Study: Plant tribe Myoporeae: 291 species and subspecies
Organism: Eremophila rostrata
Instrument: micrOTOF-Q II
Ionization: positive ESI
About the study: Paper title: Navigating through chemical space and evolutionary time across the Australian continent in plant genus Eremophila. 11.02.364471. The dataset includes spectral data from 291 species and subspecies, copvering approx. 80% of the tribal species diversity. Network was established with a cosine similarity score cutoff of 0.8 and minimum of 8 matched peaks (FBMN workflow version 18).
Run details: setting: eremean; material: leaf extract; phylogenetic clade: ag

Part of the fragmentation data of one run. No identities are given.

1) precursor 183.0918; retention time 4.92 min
<x>91.054 119.086 81.068 79.056 117.071 147.079 81.033 103.056 97.030 67.054 95.085 93.070 105.072 77.038</x>
<RelativeIntensity>1.000 0.535 0.277 0.249 0.248 0.232 0.218 0.217 0.208 0.196 0.184 0.165 0.154 0.150</RelativeIntensity>

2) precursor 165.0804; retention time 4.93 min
<x>91.054 119.085 117.071 147.082 79.052 105.070 81.070 103.057 67.054 77.041 93.068 104.062 107.049 120.091</x>
<RelativeIntensity>1.000 0.531 0.368 0.350 0.339 0.272 0.172 0.145 0.144 0.136 0.133 0.117 0.096 0.094</RelativeIntensity>

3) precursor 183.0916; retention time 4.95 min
<x>91.054 119.086 79.053 81.068 147.080 97.031 105.069 117.068 81.033 77.037 67.053 103.055 93.070 92.058</x>
<RelativeIntensity>1.000 0.565 0.469 0.419 0.315 0.273 0.229 0.199 0.171 0.162 0.154 0.151 0.130 0.111</RelativeIntensity>

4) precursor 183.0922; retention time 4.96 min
<x>91.054 119.086 81.068 79.053 81.034 147.081 105.069 97.029 77.037 103.053 93.072 117.069 104.064 67.055</x>
<RelativeIntensity>1.000 0.537 0.443 0.380 0.262 0.244 0.233 0.201 0.192 0.176 0.168 0.164 0.163 0.145</RelativeIntensity>

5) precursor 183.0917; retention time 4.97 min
<x>91.054 119.086 79.053 147.081 81.070 81.034 93.069 105.069 77.040 97.029 117.071 67.053 65.039 103.053</x>
<RelativeIntensity>1.000 0.618 0.455 0.388 0.362 0.279 0.237 0.235 0.224 0.197 0.174 0.130 0.130 0.122</RelativeIntensity>

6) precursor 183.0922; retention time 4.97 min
<x>91.054 119.086 79.053 81.069 147.080 81.033 97.029 105.070 77.039 103.053 117.071 93.069 67.053 123.040</x>
<RelativeIntensity>1.000 0.455 0.374 0.350 0.276 0.276 0.201 0.189 0.153 0.143 0.141 0.125 0.095 0.078</RelativeIntensity>

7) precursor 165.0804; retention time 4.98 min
<x>91.054 119.086 147.084 79.052 81.068 117.071 105.070 103.056 104.060 93.073 77.042 73.030 81.034 115.054</x>
<RelativeIntensity>1.000 0.574 0.325 0.292 0.192 0.187 0.184 0.150 0.142 0.128 0.120 0.091 0.077 0.077</RelativeIntensity>

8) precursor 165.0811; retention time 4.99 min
<x>91.055 119.086 147.080 79.055 105.070 117.069 77.038 93.071 104.063 67.054 103.054 81.069 105.037 92.058</x>
<RelativeIntensity>1.000 0.469 0.395 0.272 0.270 0.231 0.181 0.173 0.137 0.105 0.100 0.093 0.062 0.055</RelativeIntensity>

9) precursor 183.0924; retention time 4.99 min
<x>91.054 119.086 79.054 81.069 147.080 97.029 67.054 105.069 117.071 77.038 93.070 81.032 92.057 103.053</x>
<RelativeIntensity>1.000 0.536 0.510 0.322 0.305 0.277 0.212 0.208 0.196 0.184 0.166 0.156 0.137 0.108</RelativeIntensity>

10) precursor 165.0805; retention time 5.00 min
<x>91.054 79.054 147.081 119.085 117.069 105.068 103.053 93.071 81.070 104.060 77.038 67.051 115.053 121.065</x>
<RelativeIntensity>1.000 0.423 0.401 0.366 0.225 0.198 0.192 0.188 0.138 0.138 0.115 0.090 0.090 0.086</RelativeIntensity>

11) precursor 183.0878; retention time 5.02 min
<x>91.054 119.085 79.054 81.069 147.080 105.070 97.028 81.033 77.038 93.070 117.069 67.053 95.049 103.056</x>
<RelativeIntensity>1.000 0.552 0.405 0.347 0.313 0.276 0.242 0.236 0.232 0.210 0.162 0.129 0.119 0.109</RelativeIntensity>

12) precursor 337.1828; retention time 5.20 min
<x>121.064 217.135 97.075 103.055 218.134 177.048 93.068 178.162 122.068 288.219</x>
<RelativeIntensity>1.000 0.687 0.218 0.193 0.190 0.171 0.163 0.092 0.086 0.076</RelativeIntensity>

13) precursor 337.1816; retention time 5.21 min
<x>121.065 217.132 97.075 177.052 218.150 81.036 179.165 71.048</x>
<RelativeIntensity>1.000 0.530 0.450 0.149 0.091 0.073 0.073 0.060</RelativeIntensity>

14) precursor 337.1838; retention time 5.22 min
<x>121.064 217.134 97.075 122.067 178.154 218.137 103.055 97.115 177.054 93.070 175.131</x>
<RelativeIntensity>1.000 0.663 0.327 0.123 0.121 0.121 0.094 0.091 0.085 0.081 0.065</RelativeIntensity>

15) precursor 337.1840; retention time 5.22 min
<x>121.065 217.133 97.076 178.158 122.069 218.140 98.074 243.139 232.085 177.059</x>
<RelativeIntensity>1.000 0.892 0.373 0.225 0.176 0.135 0.084 0.075 0.066 0.060</RelativeIntensity>

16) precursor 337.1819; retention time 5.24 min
<x>121.067 217.135 97.076 218.136 178.161 179.160 122.064 191.020 103.055 335.112 217.211 112.037</x>
<RelativeIntensity>1.000 0.747 0.122 0.120 0.100 0.100 0.091 0.074 0.070 0.061 0.059 0.058</RelativeIntensity>

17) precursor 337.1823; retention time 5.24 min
<x>121.065 217.132 97.076 178.162 218.136 122.073 91.052 97.100 70.063 103.054 177.059 100.080 109.102</x>
<RelativeIntensity>1.000 0.974 0.279 0.253 0.173 0.081 0.080 0.077 0.076 0.071 0.056 0.055 0.053</RelativeIntensity>

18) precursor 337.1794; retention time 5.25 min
<x>121.065 217.133 97.075 218.139 122.068 178.165 103.056 179.164 177.048 98.082</x>
<RelativeIntensity>1.000 0.974 0.372 0.157 0.149 0.145 0.137 0.080 0.073 0.063</RelativeIntensity>

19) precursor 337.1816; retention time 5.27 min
<x>121.064 217.130 97.077 178.157 218.137 103.054 93.070 122.072 85.029 91.072 179.155 70.065</x>
<RelativeIntensity>1.000 0.902 0.340 0.148 0.137 0.101 0.081 0.079 0.072 0.055 0.049 0.047</RelativeIntensity>

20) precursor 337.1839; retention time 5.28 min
<x>121.065 217.133 97.075 178.156 218.151 103.055 122.065 93.072 94.073 177.048 91.052 70.061 259.100 335.232</x>
<RelativeIntensity>1.000 0.940 0.323 0.291 0.121 0.112 0.079 0.063 0.063 0.061 0.060 0.054 0.050 0.050</RelativeIntensity>

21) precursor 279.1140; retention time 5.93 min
<x>97.028 197.097 169.101 105.069 121.065 146.073 131.085 93.069 119.084 215.105 187.111 117.070 118.076 143.086</x>
<RelativeIntensity>1.000 0.491 0.481 0.463 0.376 0.311 0.294 0.291 0.285 0.263 0.260 0.255 0.212 0.208</RelativeIntensity>

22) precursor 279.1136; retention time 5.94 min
<x>97.029 169.101 105.070 197.096 121.064 187.112 118.076 215.106 117.069 146.072 131.086 119.086 91.055 93.070</x>
<RelativeIntensity>1.000 0.550 0.389 0.382 0.330 0.279 0.249 0.239 0.227 0.226 0.224 0.223 0.199 0.196</RelativeIntensity>

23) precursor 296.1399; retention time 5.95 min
<x>97.029 215.109 121.064 197.096 243.101 169.102 180.174 187.111 146.073 143.088 117.069 261.111 105.071 163.075</x>
<RelativeIntensity>1.000 0.665 0.526 0.509 0.478 0.438 0.408 0.398 0.278 0.265 0.246 0.239 0.238 0.236</RelativeIntensity>

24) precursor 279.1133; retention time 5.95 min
<x>97.028 169.101 197.097 105.069 215.106 146.072 93.069 121.064 187.110 117.071 159.117 91.054 69.033 118.077</x>
<RelativeIntensity>1.000 0.417 0.410 0.382 0.238 0.232 0.228 0.225 0.219 0.212 0.211 0.208 0.201 0.184</RelativeIntensity>

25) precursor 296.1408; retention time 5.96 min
<x>97.028 215.108 197.095 169.102 243.104 261.111 146.071 105.069 121.064 187.110 225.088 159.115 143.086 163.075</x>
<RelativeIntensity>1.000 0.678 0.564 0.407 0.339 0.333 0.310 0.310 0.294 0.289 0.254 0.247 0.227 0.214</RelativeIntensity>

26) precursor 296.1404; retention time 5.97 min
<x>97.028 215.108 169.101 197.097 121.065 187.110 243.101 261.109 163.076 119.086 146.072 147.078 105.070 159.116</x>
<RelativeIntensity>1.000 0.592 0.585 0.496 0.459 0.435 0.415 0.354 0.333 0.314 0.304 0.291 0.283 0.281</RelativeIntensity>

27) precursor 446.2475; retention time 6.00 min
<x>178.122 121.067 446.252 211.096 138.092 306.083 249.149 179.126 167.070 122.068 250.153</x>
<RelativeIntensity>1.000 0.616 0.375 0.277 0.248 0.149 0.131 0.128 0.097 0.084 0.043</RelativeIntensity>

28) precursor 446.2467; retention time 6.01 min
<x>178.123 121.065 138.091 446.250 306.083 211.097 179.126 249.147 122.069 167.072 351.050 139.091 333.033 307.078</x>
<RelativeIntensity>1.000 0.717 0.516 0.411 0.261 0.219 0.153 0.129 0.106 0.104 0.074 0.050 0.044 0.043</RelativeIntensity>

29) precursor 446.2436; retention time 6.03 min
<x>178.122 121.064 446.249 138.090 306.080 211.092 167.071 179.123 249.151 122.069 351.062 212.106 91.052 250.145</x>
<RelativeIntensity>1.000 0.972 0.603 0.409 0.318 0.291 0.251 0.153 0.146 0.125 0.094 0.083 0.065 0.057</RelativeIntensity>

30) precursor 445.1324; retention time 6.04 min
<x>178.123 306.081 121.067 138.091 211.094 167.070 333.039 351.054 249.142 261.112 165.094 168.069 307.088 197.094</x>
<RelativeIntensity>1.000 0.580 0.574 0.385 0.370 0.218 0.193 0.141 0.117 0.107 0.081 0.077 0.071 0.069</RelativeIntensity>
